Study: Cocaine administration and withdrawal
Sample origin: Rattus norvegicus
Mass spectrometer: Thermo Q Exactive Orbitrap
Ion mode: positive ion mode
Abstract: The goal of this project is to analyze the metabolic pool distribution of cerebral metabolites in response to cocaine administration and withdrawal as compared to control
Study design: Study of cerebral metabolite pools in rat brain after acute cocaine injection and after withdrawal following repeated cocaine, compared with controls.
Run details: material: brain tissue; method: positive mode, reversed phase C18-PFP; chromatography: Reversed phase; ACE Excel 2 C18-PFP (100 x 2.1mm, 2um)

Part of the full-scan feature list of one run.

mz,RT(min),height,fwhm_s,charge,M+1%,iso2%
986.1,1.25,1.1e5,2,1,51,-
972.0,1.25,9.1e4,1,1,71,-
360.2,1.25,6.3e4,2,-,-,-
977.7,1.25,6.1e4,3,-,-,-
823.7,1.25,4.4e4,2,-,-,-
999.7,1.25,4.1e4,3,-,-,-
982.3,1.26,1.5e5,3,1,35,-
990.6,1.26,1.4e5,2,1,32,24
985.4,1.26,9.0e4,2,-,-,-
96.2,1.26,3.8e4,3,-,-,-
978.3,1.26,3.6e4,3,-,-,-
304.8,1.27,1.5e5,1,-,-,-
478.2,1.27,6.4e4,2,1,14,-
982.0,1.27,9.5e4,3,1,54,-
177.2,1.27,5.1e4,2,-,-,-
129.2,1.27,3.9e4,5,-,-,-
258.5,1.27,3.8e4,3,-,-,-
442.1,1.27,3.8e4,3,1,34,-
89.3,1.27,3.7e4,13,-,-,-
332.1,1.28,1.3e5,3,1,22,-
269.2,1.28,1.1e5,2,1,26,11
138.3,1.28,5.9e4,2,-,-,-
253.2,1.28,4.7e4,2,-,-,-
353.6,1.29,1.4e5,2,1,21,6
376.2,1.29,8.9e4,2,1,18,-
146.2,1.29,7.8e4,17,-,-,-
368.9,1.29,5.4e4,2,-,-,-
161.3,1.29,4.0e4,9,-,-,-
200.2,1.29,3.9e4,2,-,-,-
387.2,1.29,1.1e5,2,1,20,-
279.3,1.29,1.1e5,9,-,-,-
222.2,1.29,5.2e4,4,-,-,-
298.1,1.29,4.6e4,2,-,-,-
353.0,1.29,4.5e4,3,-,-,-
193.1,1.30,7.7e4,2,-,-,-
271.7,1.31,4.9e4,1,-,-,-
157.2,1.31,4.8e4,2,-,-,-
189.2,1.31,3.9e4,4,-,-,-
213.1,1.31,3.7e4,8,-,-,-
330.0,1.32,1.5e5,2,-,-,-
592.7,1.32,1.0e5,2,-,-,-
348.9,1.32,5.3e4,4,-,-,-
433.5,1.32,5.0e4,1,1,12,-
385.1,1.32,3.5e4,2,-,-,-
261.7,1.33,8.9e4,2,-,-,-
533.8,1.33,8.7e4,2,1,37,11
607.6,1.33,6.6e4,2,1,19,-
113.2,1.33,5.9e4,2,-,-,-
240.2,1.33,4.5e4,2,-,-,-
548.7,1.33,4.0e4,2,1,27,-
748.9,1.33,3.9e4,2,-,-,-
428.2,1.33,3.9e4,3,-,-,-
269.2,1.33,1.4e5,2,1,17,-
96.2,1.34,4.5e4,3,-,-,-
544.0,1.34,3.7e4,2,1,43,-
206.2,1.35,7.3e4,1,-,-,-
205.2,1.35,6.2e4,2,-,-,-
235.1,1.35,3.2e4,4,-,-,-
267.9,1.35,3.2e4,3,-,-,-
278.1,1.35,9.4e4,2,-,-,-
364.1,1.35,6.6e4,6,1,27,-
201.2,1.35,4.9e4,11,-,-,-
400.0,1.35,4.1e4,2,-,-,-
361.1,1.36,1.2e5,2,1,26,-
255.4,1.36,6.6e4,2,-,-,-
352.4,1.36,5.2e4,2,-,-,-
151.1,1.37,9.1e4,3,-,-,-
387.0,1.37,5.8e4,4,-,-,-
232.2,1.37,4.9e4,2,-,-,-
510.2,1.37,4.4e4,2,1,26,-
383.0,1.37,1.2e5,2,1,29,10
180.1,1.37,8.1e4,8,-,-,-
189.2,1.37,3.6e4,2,-,-,-
530.2,1.37,3.3e4,2,-,-,-
331.0,1.38,7.5e4,2,-,-,-
218.1,1.38,5.4e4,2,-,-,-
258.1,1.38,4.5e4,2,-,-,-
370.4,1.38,4.2e4,2,-,-,-
322.6,1.38,4.0e4,2,-,-,-
195.0,1.39,4.7e4,18,-,-,-
311.1,1.39,4.3e4,2,-,-,-
288.3,1.39,3.7e4,4,-,-,-
357.1,1.39,3.7e4,2,1,39,-
259.2,1.40,8.2e4,2,-,-,-
230.2,1.40,7.6e4,2,-,-,-
485.8,1.40,4.2e4,1,-,-,-
208.1,1.40,5.2e4,2,-,-,-
343.1,1.41,4.0e4,2,-,-,-
210.0,1.41,3.6e4,3,-,-,-
359.9,1.42,6.6e4,2,-,-,-
305.8,1.42,6.1e4,3,-,-,-
219.2,1.42,5.6e4,2,-,-,-
288.9,1.42,5.4e4,4,-,-,-
339.3,1.42,4.3e4,2,-,-,-
117.2,1.42,3.4e4,3,-,-,-
423.7,1.42,6.5e4,3,-,-,-
247.1,1.42,6.3e4,2,-,-,-
176.2,1.42,4.7e4,3,-,-,-
422.2,1.43,4.0e4,2,-,-,-
468.4,1.44,1.5e5,2,1,10,-
312.5,1.44,1.2e5,2,-,-,-
194.2,1.44,4.1e4,13,-,-,-
173.0,1.44,3.2e4,2,-,-,-
700.0,1.44,7.0e4,2,1,38,14
943.6,1.44,6.6e4,2,-,-,-
249.0,1.44,5.7e4,2,-,-,-
221.0,1.44,5.6e4,2,-,-,-
313.2,1.44,5.5e4,2,-,-,-
204.4,1.44,4.1e4,3,-,-,-
424.1,1.44,3.8e4,3,1,21,-
658.7,1.45,3.9e4,2,-,-,-
334.0,1.45,3.7e4,2,-,-,-
191.2,1.45,3.6e4,6,-,-,-
235.9,1.45,3.3e4,1,-,-,-
389.9,1.46,6.2e4,3,-,-,-
105.2,1.46,5.8e4,3,-,-,-
341.8,1.46,4.5e4,3,-,-,-
351.0,1.46,3.7e4,2,-,-,-
511.8,1.46,3.4e4,2,-,-,-
352.2,1.46,3.3e4,2,-,-,-
220.1,1.47,9.1e4,2,-,-,-
275.3,1.47,8.1e4,3,-,-,-
288.2,1.47,6.2e4,2,-,-,-
391.1,1.47,3.9e4,3,-,-,-
152.2,1.48,4.8e4,3,-,-,-
186.1,1.48,4.5e4,2,-,-,-
195.2,1.48,3.4e4,3,-,-,-
804.3,1.48,7.6e4,2,1,46,-
329.0,1.48,7.1e4,2,-,-,-
566.8,1.48,6.5e4,2,1,47,13
176.2,1.48,5.6e4,2,-,-,-
215.3,1.48,3.4e4,2,-,-,-
279.1,1.49,1.2e5,2,-,-,-
138.2,1.49,8.8e4,2,-,-,-
698.8,1.49,6.1e4,2,-,-,-
431.1,1.49,4.8e4,3,-,-,-
966.7,1.49,5.1e4,2,-,-,-
417.8,1.49,4.0e4,2,-,-,-
505.0,1.49,3.7e4,4,-,-,-
261.3,1.50,1.1e5,3,-,-,-
561.7,1.50,5.8e4,2,-,-,-
317.3,1.50,5.4e4,2,-,-,-
323.1,1.50,3.4e4,3,1,26,-
620.3,1.51,3.2e4,2,-,-,-
375.1,1.52,1.1e5,2,-,-,-
248.9,1.52,7.5e4,3,-,-,-
438.1,1.52,5.6e4,5,1,39,-
257.1,1.52,1.2e5,2,-,-,-
255.5,1.53,6.0e4,2,-,-,-
510.1,1.53,5.9e4,2,1,27,-
397.2,1.53,4.2e4,4,-,-,-
245.0,1.53,3.8e4,3,-,-,-
541.2,1.53,3.6e4,4,-,-,-
272.0,1.54,3.3e4,2,-,-,-
146.2,1.54,6.1e4,19,-,-,-
281.3,1.54,3.2e4,3,-,-,-
140.2,1.55,6.0e4,2,-,-,-
203.1,1.55,5.0e4,2,-,-,-
405.4,1.55,5.6e4,2,-,-,-
540.3,1.55,4.5e4,2,-,-,-
253.1,1.55,4.5e4,2,-,-,-
236.2,1.55,3.5e4,2,-,-,-
318.2,1.56,5.7e4,2,-,-,-
364.0,1.56,4.1e4,2,-,-,-
202.1,1.56,3.7e4,18,-,-,-
125.1,1.56,3.5e4,20,-,-,-
271.1,1.57,6.6e4,2,-,-,-
237.2,1.57,4.8e4,2,-,-,-
178.1,1.57,4.7e4,2,-,-,-
270.1,1.57,3.8e4,3,-,-,-
310.2,1.57,5.5e4,4,-,-,-
127.2,1.57,4.9e4,21,-,-,-
211.4,1.58,7.1e4,2,-,-,-
361.3,1.59,6.8e4,1,-,-,-
504.5,1.59,6.4e4,2,1,31,-
243.3,1.59,5.7e4,2,-,-,-
485.3,1.59,5.4e4,2,-,-,-
189.2,1.59,4.7e4,2,-,-,-
190.2,1.59,3.3e4,4,-,-,-
978.5,1.59,3.1e4,2,1,51,-
490.5,1.59,1.2e5,3,1,12,-
226.2,1.59,5.1e4,1,-,-,-
169.1,1.60,1.1e5,11,-,-,-
378.1,1.61,4.1e4,4,-,-,-
221.1,1.61,6.1e4,2,-,-,-
393.1,1.61,3.5e4,4,1,33,-
259.1,1.62,8.2e4,2,-,-,-
654.9,1.62,3.6e4,3,1,31,12
153.2,1.62,9.9e4,4,-,-,-
253.1,1.62,7.0e4,2,1,29,-
239.2,1.62,4.3e4,4,-,-,-
389.1,1.62,3.6e4,2,-,-,-
264.1,1.63,6.1e4,3,-,-,-
234.1,1.63,5.0e4,5,-,-,-
339.3,1.63,4.1e4,2,-,-,-
227.7,1.64,1.2e5,1,-,-,-
427.2,1.64,7.3e4,2,1,17,19
311.2,1.64,5.3e4,2,1,24,-
569.1,1.64,5.0e4,2,-,-,-
454.2,1.64,3.6e4,2,-,-,-
168.2,1.65,7.2e4,5,-,-,-
144.2,1.65,6.9e4,3,-,-,-
456.1,1.65,6.6e4,5,1,23,15
293.2,1.66,5.2e4,2,-,-,-
298.1,1.66,5.6e4,2,-,-,-
283.1,1.66,3.4e4,4,-,-,-
302.3,1.66,3.4e4,2,-,-,-
479.4,1.67,5.4e4,2,1,17,-
359.9,1.67,4.3e4,2,-,-,-
218.1,1.67,3.9e4,4,-,-,-
179.2,1.68,1.1e5,2,-,-,-
319.3,1.68,7.6e4,6,-,-,-
411.9,1.68,6.0e4,2,-,-,-
315.2,1.68,4.3e4,2,-,-,-
224.1,1.68,4.1e4,14,-,-,-
404.2,1.69,5.3e4,2,-,-,-
217.1,1.70,1.5e5,2,-,-,-
423.2,1.70,3.2e4,3,1,38,-
366.2,1.71,1.1e5,2,1,26,-
100.2,1.71,8.7e4,2,-,-,-
413.2,1.71,7.5e4,4,-,-,-
96.0,1.71,5.9e4,7,-,-,-
150.1,1.71,1.1e5,2,-,-,-
414.1,1.71,3.8e4,2,-,-,-
165.1,1.71,3.3e4,19,-,-,-
164.1,1.71,3.3e4,19,-,-,-
149.1,1.72,4.6e4,19,-,-,-
241.3,1.72,4.1e4,3,-,-,-
426.8,1.72,3.4e4,2,-,-,-
243.3,1.73,1.4e5,2,-,-,-
505.7,1.73,8.6e4,2,-,-,-
352.9,1.73,8.5e4,2,1,20,-
279.2,1.73,7.2e4,12,-,-,-
192.1,1.73,6.6e4,2,-,-,-
526.0,1.73,1.3e5,3,-,-,-
485.3,1.73,4.8e4,2,1,43,-
269.0,1.73,3.9e4,2,-,-,-
95.5,1.74,3.4e4,11,-,-,-
462.1,1.74,3.1e4,5,1,45,-
283.0,1.75,1.2e5,2,1,19,-
301.1,1.75,9.8e4,2,1,19,-
384.9,1.75,6.0e4,2,-,-,-
292.2,1.75,3.5e4,2,-,-,-
372.2,1.75,3.5e4,3,-,-,-
282.4,1.75,3.2e4,2,-,-,-
216.1,1.76,9.6e4,2,-,-,-
346.1,1.76,7.4e4,9,-,-,-
204.2,1.76,4.4e4,5,-,-,-
161.2,1.76,4.1e4,7,-,-,-
615.1,1.76,4.1e4,2,1,38,-
195.9,1.77,1.0e5,20,-,-,-
201.1,1.77,6.3e4,3,-,-,-
305.8,1.77,5.4e4,3,-,-,-
357.8,1.77,4.6e4,2,-,-,-
184.1,1.77,3.6e4,8,-,-,-
250.2,1.77,1.3e5,2,-,-,-
220.1,1.77,5.0e4,3,-,-,-
195.1,1.78,8.0e4,7,-,-,-
228.2,1.78,3.5e4,2,-,-,-
237.2,1.79,3.6e4,2,-,-,-
457.9,1.80,5.1e4,3,1,37,-
222.2,1.80,3.6e4,7,-,-,-
379.4,1.81,3.9e4,2,1,32,-
354.0,1.81,3.2e4,3,-,-,-
505.8,1.82,5.6e4,2,-,-,-
816.6,1.82,5.0e4,1,1,26,15
489.9,1.82,3.2e4,5,-,-,-
251.2,1.83,1.3e5,2,-,-,-
257.1,1.83,7.3e4,2,-,-,-
385.0,1.83,6.8e4,2,1,25,-
218.2,1.83,8.5e4,2,-,-,-
128.3,1.84,1.3e5,2,-,-,-
586.5,1.84,6.7e4,1,1,60,-
452.2,1.84,5.4e4,2,-,-,-
291.0,1.84,4.1e4,1,-,-,-
453.3,1.84,3.5e4,2,-,-,-
317.3,1.84,3.5e4,3,-,-,-
317.9,1.85,9.9e4,2,-,-,-
144.3,1.85,6.4e4,4,-,-,-
327.0,1.85,4.9e4,5,-,-,-
234.0,1.85,4.8e4,3,-,-,-
305.0,1.85,4.5e4,3,-,-,-
287.0,1.85,4.2e4,3,-,-,-
129.2,1.85,3.6e4,8,-,-,-
172.3,1.85,1.3e5,2,-,-,-
96.0,1.85,7.5e4,7,-,-,-
345.2,1.85,6.1e4,4,-,-,-
171.2,1.85,4.5e4,2,-,-,-
344.2,1.85,4.2e4,3,-,-,-
189.0,1.85,3.8e4,2,-,-,-
295.3,1.85,3.2e4,2,-,-,-
338.2,1.86,1.5e5,1,-,-,-
336.8,1.86,1.4e5,3,-,-,-
411.8,1.86,5.7e4,2,-,-,-
336.0,1.86,3.7e4,2,-,-,-
309.9,1.86,9.6e4,2,-,-,-
282.8,1.86,7.4e4,1,1,21,-
713.9,1.86,6.6e4,2,1,71,-
302.3,1.86,3.6e4,3,-,-,-
243.3,1.87,7.1e4,2,-,-,-
311.1,1.87,5.5e4,3,1,31,-
254.9,1.87,3.8e4,2,-,-,-
650.8,1.87,3.6e4,3,-,-,-
812.2,1.87,3.6e4,2,1,22,-
412.1,1.87,3.2e4,1,-,-,-
415.8,1.88,1.3e5,2,1,22,-
297.0,1.88,1.0e5,3,-,-,-
277.1,1.88,7.6e4,2,-,-,-
226.1,1.88,6.9e4,2,-,-,-
148.2,1.88,5.5e4,10,-,-,-
353.1,1.88,5.2e4,3,-,-,-
525.7,1.88,4.7e4,2,1,55,23
227.1,1.88,4.0e4,2,-,-,-
266.2,1.88,3.3e4,2,-,-,-
299.3,1.88,3.1e4,2,-,-,-
225.1,1.88,1.5e5,3,-,-,-
362.2,1.88,1.1e5,3,-,-,-
246.2,1.88,5.9e4,2,-,-,-
260.1,1.90,5.0e4,2,-,-,-
495.5,1.90,3.5e4,2,1,38,-
405.3,1.90,3.3e4,4,-,-,-
203.2,1.90,1.5e5,2,-,-,-
404.2,1.90,6.9e4,4,-,-,-
413.2,1.90,6.4e4,2,-,-,-
204.2,1.90,4.5e4,7,-,-,-
550.5,1.90,4.3e4,2,-,-,-
398.1,1.92,3.9e4,3,1,36,-
418.2,1.92,1.1e5,2,1,26,-
455.6,1.93,1.5e5,2,-,-,-
364.7,1.93,8.5e4,3,-,-,-
606.9,1.93,5.8e4,2,1,42,-
478.7,1.93,5.7e4,2,1,29,-
457.3,1.93,4.2e4,2,-,-,-
305.3,1.93,3.4e4,3,-,-,-
551.0,1.93,1.1e5,2,1,29,-
352.2,1.93,9.3e4,7,-,-,-
428.5,1.93,8.9e4,2,-,-,-
384.9,1.93,8.6e4,2,1,37,-
429.3,1.93,5.2e4,2,-,-,-
227.1,1.93,3.2e4,5,-,-,-
257.1,1.94,1.2e5,2,1,13,-
194.2,1.94,6.5e4,3,-,-,-
462.5,1.94,4.3e4,2,-,-,-
503.7,1.94,3.3e4,3,-,-,-
542.2,1.95,4.2e4,2,1,44,-
223.2,1.96,8.5e4,2,-,-,-
212.2,1.96,7.9e4,4,-,-,-
382.2,1.96,5.9e4,2,-,-,-
362.1,1.96,5.8e4,2,-,-,-
233.2,1.96,4.7e4,2,-,-,-
301.4,1.96,4.5e4,2,1,25,-
519.3,1.96,3.3e4,3,-,-,-
226.2,1.96,3.2e4,2,-,-,-
189.2,1.96,1.5e5,2,1,14,-
96.0,1.96,9.9e4,8,-,-,-
501.2,1.96,6.3e4,4,-,-,-
514.0,1.96,4.4e4,3,1,29,-
144.3,1.96,4.0e4,9,-,-,-
176.1,1.96,3.3e4,2,-,-,-
219.1,1.97,6.0e4,2,-,-,-
298.2,1.97,4.9e4,3,-,-,-
513.6,1.97,4.0e4,2,-,-,-
150.1,1.97,1.3e5,2,-,-,-
133.1,1.97,1.3e5,3,-,-,-
343.1,1.97,6.5e4,2,1,34,-
246.2,1.97,4.9e4,2,-,-,-
263.6,1.97,4.5e4,3,-,-,-
351.4,1.97,3.8e4,2,-,-,-
402.4,1.98,4.1e4,2,-,-,-
209.2,1.99,9.1e4,14,-,-,-
260.2,1.99,5.7e4,2,-,-,-
234.1,1.99,5.2e4,4,-,-,-
435.0,1.99,3.6e4,4,-,-,-
434.2,2.00,5.1e4,2,-,-,-
593.5,2.00,4.1e4,3,-,-,-
594.1,2.01,1.0e5,2,1,33,15
602.3,2.01,9.8e4,2,1,21,-
242.1,2.01,6.7e4,2,-,-,-
319.1,2.01,5.9e4,2,-,-,-
492.2,2.01,5.3e4,2,-,-,-
483.0,2.01,3.4e4,1,-,-,-
493.2,2.01,3.4e4,2,-,-,-
280.1,2.01,3.2e4,2,-,-,-
602.8,2.01,4.0e4,3,1,50,-
451.5,2.02,1.1e5,2,-,-,-
382.0,2.02,8.6e4,2,-,-,-
238.3,2.02,4.4e4,2,-,-,-
361.4,2.02,3.9e4,2,-,-,-
473.2,2.03,1.2e5,3,-,-,-
520.0,2.03,7.4e4,2,1,26,24
740.3,2.03,5.1e4,2,-,-,-
562.9,2.03,4.4e4,3,1,41,-
374.1,2.03,1.5e5,2,-,-,-
478.6,2.03,7.0e4,2,-,-,-
446.9,2.03,6.0e4,2,1,26,-
184.1,2.03,4.8e4,3,-,-,-
868.4,2.03,4.7e4,3,-,-,-
740.9,2.03,4.6e4,3,-,-,-
741.6,2.03,4.6e4,2,-,-,-
426.0,2.03,4.6e4,2,-,-,-
